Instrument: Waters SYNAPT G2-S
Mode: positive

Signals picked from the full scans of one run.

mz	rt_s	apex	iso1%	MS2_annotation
350.085	99	6.7e5	-
174.053	99	5.5e4	8
183.052	99	2.6e4	-
262.165	99	2.2e4	-
139.051	99	7.4e3	-
227.104	99	7.4e3	-
124.051	99	6.7e3	-
367.063	99	6.6e3	-
271.092	99	4.9e3	-
249.086	99	3.9e3	-
167.057	102	1.5e5	-
290.160	102	8.1e4	-
231.085	102	4.9e4	-
303.096	102	1.6e4	-
160.098	102	8.4e3	-
288.145	102	8.2e3	-
223.107	102	5.9e3	-
132.066	102	5.6e3	-
171.064	102	5.2e3	-
195.113	102	4.6e3	-
185.080	102	3.5e3	-
271.076	107	5.4e5	11
182.028	107	2.4e5	-
120.082	107	1.7e5	-	C8H10N+
140.017	107	1.6e5	6
254.049	107	9.4e4	-
302.160	107	7.3e4	-
293.057	107	5.6e4	-
327.069	107	3.2e4	-
166.087	107	2.4e4	10
334.186	107	1.2e4	-
184.097	107	1.1e4	-
165.067	107	1.1e4	-
129.056	107	1.1e4	-
279.134	107	9.7e3	-
417.100	107	9.1e3	-
166.073	107	8.3e3	-
118.087	107	8.1e3	-
110.036	107	7.5e3	-
204.087	107	6.2e3	-
151.062	107	5.8e3	-
269.150	107	5.2e3	-
217.105	107	4.9e3	-
107.050	107	3.4e3	-
154.051	107	3.4e3	-
126.056	107	2.8e3	-
152.072	111	7.2e5	7
232.028	111	4.1e5	-
181.073	111	1.8e5	-
180.089	111	1.4e5	-
182.081	111	9.2e4	9
346.223	111	5.9e4	18
247.129	111	3.7e4	-
132.045	111	3.2e4	-
201.124	111	2.1e4	-
108.045	111	1.3e4	-
269.112	111	1.3e4	-
140.071	111	4.5e3	-
150.056	111	4.0e3	-
163.060	111	3.2e3	-
109.053	111	3.0e3	-
198.074	111	2.8e3	-
151.040	116	1.5e5	-
110.061	116	1.2e5	-
132.103	116	1.9e4	-
399.126	116	1.9e4	-
206.045	116	1.7e4	-
123.045	116	1.5e4	-
314.160	116	1.1e4	-
213.124	116	1.1e4	-
204.064	116	8.5e3	-
134.061	116	7.9e3	-
167.069	116	7.6e3	-
255.134	116	7.3e3	-
245.100	116	6.8e3	-
148.113	116	6.6e3	-
326.132	116	5.7e3	-
243.084	116	4.2e3	-
229.119	116	4.0e3	-
188.035	116	3.8e3	-
156.078	116	3.6e3	-
198.113	116	3.5e3	-
160.040	116	3.4e3	-
100.076	116	2.9e3	-
188.071	119	2.1e5	-
316.176	119	1.5e5	-
211.058	119	1.3e5	-
225.070	119	9.5e4	-
146.061	119	9.2e4	-
190.051	119	6.4e4	-
333.116	119	5.0e4	-
302.197	119	4.0e4	15
344.207	119	3.4e4	18
227.049	119	2.8e4	-
118.066	119	2.8e4	-
205.098	119	1.8e4	-
170.061	119	1.2e4	-
235.108	119	9.8e3	-
136.040	119	6.7e3	-
132.082	119	6.1e3	-
